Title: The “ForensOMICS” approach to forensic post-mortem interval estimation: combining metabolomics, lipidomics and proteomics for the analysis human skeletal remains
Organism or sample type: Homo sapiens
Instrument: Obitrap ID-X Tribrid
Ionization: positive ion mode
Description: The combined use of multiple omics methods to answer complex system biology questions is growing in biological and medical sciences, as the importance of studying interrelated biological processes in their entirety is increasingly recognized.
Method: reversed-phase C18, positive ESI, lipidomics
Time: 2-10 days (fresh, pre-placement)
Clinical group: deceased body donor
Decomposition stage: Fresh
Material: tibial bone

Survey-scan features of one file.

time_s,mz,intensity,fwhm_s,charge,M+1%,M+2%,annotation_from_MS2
105,513.323,3.8e6,6,2,51,-,
105,469.297,2.9e6,7,2,51,-,
108,832.506,6.3e6,4,1,45,12,
108,788.480,6.3e6,6,1,40,12,
108,744.454,5.5e6,7,1,42,11,C38H66NO13+
108,876.532,5.0e6,4,1,45,16,
108,631.394,3.6e6,7,2,69,-,
108,920.559,2.9e6,6,1,63,19,
108,653.407,2.8e6,7,2,73,-,
108,964.585,2.3e6,7,1,51,-,
108,675.420,2.1e6,8,2,74,-,
108,701.431,2.0e6,6,1,27,-,
108,609.381,3.6e6,7,1,31,-,
110,700.428,4.7e6,7,-,-,-,
110,565.354,4.2e6,7,2,58,-,
110,543.341,4.1e6,7,2,56,-,
110,587.367,3.8e6,7,2,67,-,
110,656.402,3.7e6,6,1,39,8,C34H58NO11+
110,609.882,2.9e6,7,1,7,-,
110,612.375,2.6e6,7,1,39,10,C32H54NO10+
111,521.328,2.9e6,9,2,67,-,
111,980.595,2.8e6,7,1,58,20,
111,1024.621,2.7e6,6,1,58,16,
111,1068.648,2.0e6,7,1,73,18,
113,499.316,2.3e6,8,2,74,-,
115,848.516,5.9e6,5,1,53,17,
115,892.543,4.7e6,7,1,58,19,
115,936.569,3.3e6,8,1,59,20,
115,639.399,2.1e6,6,2,70,-,
115,617.386,2.0e6,6,2,82,-,
116,804.491,6.2e6,4,1,49,15,
117,760.464,5.2e6,6,1,48,14,
117,595.373,2.1e6,5,2,84,-,
117,716.438,3.7e6,7,1,46,-,
117,573.359,2.2e6,6,2,70,-,
118,551.346,1.9e6,6,2,63,-,
121,672.412,3.6e6,6,1,42,9,
121,996.606,3.5e6,5,1,62,20,
121,1040.632,2.4e6,6,1,63,24,
122,628.386,3.2e6,4,1,37,9,C36H54NO8+
122,908.553,3.7e6,5,1,51,17,
122,952.580,3.6e6,5,1,65,22,
125,864.527,3.4e6,5,1,59,18,
125,820.501,2.6e6,5,1,57,16,
128,776.475,1.9e6,7,1,50,19,
131,520.357,2.9e6,4,1,30,7,
131,634.454,2.5e6,4,1,44,-,C33H64NO10+
131,748.037,2.1e6,18,1,15,-,
131,678.480,2.0e6,5,1,47,14,
131,770.050,2.0e6,25,1,16,-,
132,448.292,3.9e6,5,1,22,4,
136,688.522,2.3e6,6,1,39,8,
136,790.590,2.0e6,11,-,-,-,
139,644.496,2.0e6,14,-,-,-,
140,485.291,3.0e6,5,1,33,6,
141,530.349,1.5e7,5,1,35,7,
141,600.470,2.0e6,9,1,34,8,
145,496.341,4.4e7,5,1,27,5,
145,518.323,1.1e7,3,1,27,5,LPC 16:0; C24H50NO7P [M+Na]+
145,777.545,6.5e6,3,2,84,-,
145,799.558,6.0e6,3,2,73,-,
145,570.459,5.0e6,3,1,29,-,
145,614.485,4.5e6,3,1,35,-,
145,821.571,4.3e6,2,2,93,-,
145,512.417,4.3e6,3,1,27,6,
145,526.433,4.1e6,3,1,32,-,
145,702.538,3.3e6,3,1,31,-,
145,658.512,3.3e6,10,1,44,12,
145,556.443,2.9e6,7,1,28,5,
145,843.585,2.9e6,6,2,86,-,
145,746.564,2.3e6,17,-,-,-,
145,522.357,1.1e7,5,1,28,-,LPC 18:1; C26H52NO7P [M+H]+
145,755.532,4.5e6,8,2,83,-,
145,544.338,2.6e6,4,1,33,-,C26H52NNaO7P+
147,645.504,2.4e6,5,1,43,10,
151,689.493,1.2e7,6,2,71,-,
151,711.506,1.1e7,5,2,73,-,
151,480.346,8.2e6,6,1,28,5,C24H51NO6P+
151,733.520,6.7e6,7,2,82,-,
154,667.481,9.5e6,7,2,72,-,
157,623.454,1.4e7,5,2,76,-,
157,645.468,1.3e7,6,2,72,-,
157,482.362,6.0e6,5,1,26,3,
157,438.299,3.8e6,7,1,26,-,C21H45NO6P+
157,1184.847,2.3e6,3,-,-,-,
157,582.209,1.9e6,3,1,51,36,
157,508.378,4.6e6,7,1,30,4,
159,601.943,6.5e6,7,1,10,-,
161,360.312,1.9e7,5,1,22,3,
161,579.428,1.2e7,6,2,66,-,
161,601.441,9.8e6,7,1,31,-,
161,1140.821,4.1e6,2,1,67,24,
161,546.401,3.6e6,6,1,30,-,
161,902.129,3.2e6,5,2,67,-,
161,464.315,2.8e6,6,1,28,-,C23H47NO6P+
161,923.640,2.4e6,3,2,138,-,
161,607.431,2.4e6,7,-,-,-,
161,621.772,1.9e6,7,3,115,-,
164,557.414,8.6e6,6,2,60,-,
164,535.402,7.2e6,6,2,54,-,
164,879.613,4.7e6,5,2,85,-,
164,1052.768,4.5e6,5,1,57,20,
164,1096.795,3.9e6,5,1,56,-,
164,901.627,3.0e6,5,-,-,-,
164,592.421,2.8e6,6,3,89,-,
164,607.096,2.2e6,6,-,-,-,
167,524.372,6.4e7,5,1,29,6,LPC 18:0; C26H54NO7P [M+H]+
167,513.389,7.1e6,5,2,54,-,
167,835.587,6.9e6,6,2,109,-,
167,857.600,5.4e6,4,2,103,-,
167,1008.742,3.6e6,3,1,58,20,
167,577.745,3.3e6,6,3,86,-,
167,563.070,3.0e6,7,3,116,-,
167,546.354,1.9e6,4,1,31,-,LPC 18:0; C26H54NO7P [M+Na]+
170,813.574,6.6e6,7,2,92,-,
170,491.376,3.5e6,7,2,49,-,
170,791.561,9.2e6,5,2,83,-,
170,548.395,3.5e6,7,3,82,-,
170,964.716,3.2e6,7,1,57,15,C48H102NO17+
170,533.719,3.1e6,8,1,15,-,
172,920.689,2.9e6,4,1,46,13,
172,534.054,2.6e6,6,1,5,-,
172,482.326,5.0e6,6,1,27,5,
172,519.044,2.1e6,7,3,76,-,
175,747.535,2.4e7,6,2,82,-,
175,769.548,1.5e7,8,2,79,-,
175,876.663,5.1e6,4,1,58,12,
177,832.637,3.4e6,6,1,48,14,
177,725.522,2.6e7,6,2,84,-,
177,431.386,5.5e6,4,1,27,5,
177,508.377,2.0e6,6,1,29,-,
180,703.509,2.7e7,6,2,77,-,
181,681.496,3.1e7,6,2,77,-,
181,788.611,4.3e6,4,1,50,-,
183,659.483,2.3e7,6,2,74,-,
183,744.585,2.1e6,5,1,47,-,
185,637.470,1.7e7,7,2,70,-,
185,510.393,2.9e6,7,1,34,5,C26H57NO6P+
188,700.559,2.5e6,5,1,42,8,
189,615.457,1.8e7,6,2,65,-,
189,466.331,7.0e6,5,1,28,5,C23H48NO6P [M+H]+
189,415.331,3.0e6,4,1,25,-,
189,532.375,3.0e6,4,1,33,-,
189,379.284,2.0e6,5,1,19,-,
192,593.444,1.3e7,6,2,67,-,
192,1168.852,6.3e6,6,1,64,24,
192,656.532,1.9e6,5,1,39,-,
193,1124.826,5.8e6,7,1,66,24,
193,1129.781,2.0e6,3,1,60,26,
193,571.430,1.2e7,5,2,66,-,
195,413.326,3.4e6,6,1,24,-,
197,1080.800,7.0e6,6,1,58,24,
197,549.417,6.1e6,8,2,56,-,
199,1036.773,9.5e6,4,1,56,21,
199,691.513,5.7e6,5,1,44,10,C39H72NaO8+
199,503.373,5.3e6,5,1,31,-,
199,693.457,3.4e6,3,1,42,10,
199,574.386,2.1e6,4,1,26,-,
201,527.404,7.5e6,7,2,61,-,
203,505.391,6.7e6,6,2,57,-,
204,992.747,9.9e6,3,1,57,20,
205,948.721,5.8e6,7,1,56,20,
205,394.333,2.6e6,6,1,27,-,
207,483.378,3.3e6,7,2,60,-,
210,904.694,7.4e6,5,1,54,15,
216,860.668,5.7e6,6,1,51,12,
219,816.642,4.9e6,6,1,45,-,C42H90NO13+
223,772.616,3.3e6,7,1,51,-,C40H86NO12+
223,436.344,1.9e6,4,1,28,-,
224,962.673,2.2e6,5,1,63,21,
224,934.641,2.7e6,5,1,60,17,
226,443.336,2.1e6,3,1,26,-,
230,440.328,2.2e6,6,1,27,-,
231,728.590,2.9e6,6,1,41,-,
236,430.263,4.0e6,5,1,23,58,
236,684.564,4.0e6,4,1,35,11,
239,368.427,4.2e6,6,1,25,4,
242,640.538,2.3e6,5,1,34,7,
242,508.459,1.9e6,7,1,30,-,
249,596.511,2.8e6,4,1,31,6,
258,464.375,6.0e6,19,-,-,-,
270,419.317,2.9e6,27,-,-,-,
270,465.378,1.9e6,20,1,25,-,
270,441.299,1.9e6,9,1,28,5,
288,441.299,2.6e6,5,1,29,8,
288,485.362,2.3e6,3,1,28,48,
290,655.492,2.1e6,8,1,38,10,
297,508.437,2.1e6,6,1,38,-,
317,675.545,1.5e7,6,1,42,10,C37H75N2O6P [M+H]+
324,701.561,1.9e7,6,1,41,9,SM 34:2;O2; C39H77N2O6P [M+H]+
332,429.374,1.9e6,6,1,33,-,C29H49O2+
333,431.354,1.6e7,7,1,33,5,C28H47O3+
333,476.412,3.8e6,7,1,29,6,
341,531.409,3.2e7,6,1,34,5,C30H59O5S+
341,576.467,2.9e7,6,1,36,7,C32H66NO5S+
341,553.391,5.4e6,6,1,35,6,C30H58NaO5S+
352,689.560,1.2e7,6,1,44,10,
359,725.522,5.9e6,30,-,-,-,
359,571.430,3.6e6,41,2,66,-,
359,791.561,3.1e6,4,1,40,-,
